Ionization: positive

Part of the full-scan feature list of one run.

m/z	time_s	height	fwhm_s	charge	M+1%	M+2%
248.258	1672	6.4e5	13	-	-	-
547.361	1672	3.5e5	19	-	-	-
263.220	1672	3.1e5	25	-	-	-
263.215	1672	2.3e5	22	-	-	-
175.481	1672	2.2e5	25	-	-	-
185.023	1672	1.7e5	28	-	-	-
509.405	1675	9.5e5	22	1	37	-
241.206	1675	8.0e5	25	2	25	-
503.335	1675	6.0e5	28	-	-	-
540.447	1675	5.1e5	72	-	-	-
747.566	1675	5.1e5	50	-	-	-
160.805	1675	4.4e5	25	-	-	-
482.390	1675	4.1e5	22	-	-	-
139.988	1675	3.9e5	82	-	-	-
242.248	1675	3.4e5	13	-	-	-
227.145	1675	3.2e5	79	-	-	-
327.933	1675	2.9e5	25	-	-	-
202.996	1675	2.4e5	13	-	-	-
238.201	1675	2.2e5	60	-	-	-
277.965	1675	2.1e5	25	-	-	-
217.998	1675	1.7e5	19	-	-	-
255.232	1678	1.2e6	13	-	-	-
239.225	1678	7.3e5	31	-	-	-
459.308	1678	4.9e5	28	-	-	-
251.185	1678	4.5e5	22	-	-	-
241.202	1678	3.7e5	31	-	-	-
145.287	1681	1.0e6	13	-	-	-
473.226	1681	9.5e5	110	1	27	-
408.368	1681	8.4e5	31	-	-	-
146.129	1681	5.2e5	22	-	-	-
217.180	1681	3.7e5	38	-	-	-
394.259	1681	2.6e5	31	-	-	-
219.193	1684	8.1e5	22	2	25	-
224.186	1684	5.5e5	22	-	-	-
219.189	1684	3.7e5	31	-	-	-
197.179	1684	3.6e5	22	-	-	-
241.222	1684	3.5e5	69	-	-	-
131.453	1684	2.0e5	19	-	-	-
310.201	1684	1.8e5	47	-	-	-
355.282	1687	1.1e6	16	1	27	-
378.330	1687	9.0e5	25	-	-	-
181.014	1687	4.2e5	44	-	-	-
227.201	1687	4.2e5	22	-	-	-
466.410	1687	3.2e5	16	-	-	-
183.010	1687	2.6e5	19	-	-	-
197.177	1687	2.3e5	38	-	-	-
186.058	1687	2.2e5	19	-	-	-
285.242	1687	2.2e5	25	-	-	-
394.343	1687	2.1e5	16	-	-	-
141.983	1687	2.1e5	79	-	-	-
239.162	1687	1.8e5	25	-	-	-
615.487	1690	1.1e6	22	-	-	-
351.330	1690	7.2e5	22	-	-	-
289.274	1690	6.9e5	60	-	-	-
186.981	1690	5.9e5	13	-	-	-
285.279	1690	4.8e5	19	-	-	-
269.247	1690	4.6e5	25	-	-	-
300.253	1690	2.6e5	28	-	-	-
158.986	1690	2.1e5	47	-	-	-
255.232	1694	1.2e6	35	1	30	-
199.988	1694	8.8e5	31	-	-	-
223.988	1694	7.2e5	35	-	-	-
145.287	1694	6.6e5	19	-	-	-
200.996	1694	2.7e5	60	-	-	-
484.384	1694	2.6e5	57	-	-	-
311.256	1694	2.1e5	53	-	-	-
266.244	1697	1.0e6	25	-	-	-
316.227	1697	8.1e5	9	-	-	-
440.358	1697	3.7e5	22	-	-	-
293.247	1697	2.1e5	16	-	-	-
188.978	1697	1.9e5	31	-	-	-
259.206	1700	8.8e5	9	-	-	-
226.012	1700	5.6e5	22	-	-	-
141.983	1700	3.1e5	38	-	-	-
172.977	1700	2.6e5	82	-	-	-
204.087	1700	1.6e5	47	-	-	-
241.216	1703	7.1e5	25	-	-	-
287.222	1703	6.1e5	60	-	-	-
452.358	1703	4.2e5	44	-	-	-
531.387	1703	4.1e5	25	-	-	-
229.141	1703	4.0e5	66	-	-	-
307.190	1703	3.9e5	69	-	-	-
202.996	1703	3.2e5	25	-	-	-
297.242	1703	2.9e5	38	-	-	-
188.054	1703	2.3e5	28	-	-	-
256.644	1703	1.6e5	16	-	-	-
496.421	1706	1.2e6	16	-	-	-
139.988	1706	3.8e5	50	-	-	-
281.247	1706	3.2e5	110	-	-	-
223.096	1706	2.8e5	50	-	-	-
248.159	1706	2.7e5	66	-	-	-
213.185	1706	2.3e5	82	-	-	-
200.013	1706	2.0e5	22	-	-	-
237.164	1709	1.2e6	22	-	-	-
286.216	1709	1.1e6	16	-	-	-
282.910	1709	7.5e5	72	-	-	-
349.179	1709	7.5e5	72	1	27	-
317.241	1709	4.8e5	85	-	-	-
186.058	1709	3.1e5	25	-	-	-
240.228	1709	2.2e5	41	-	-	-
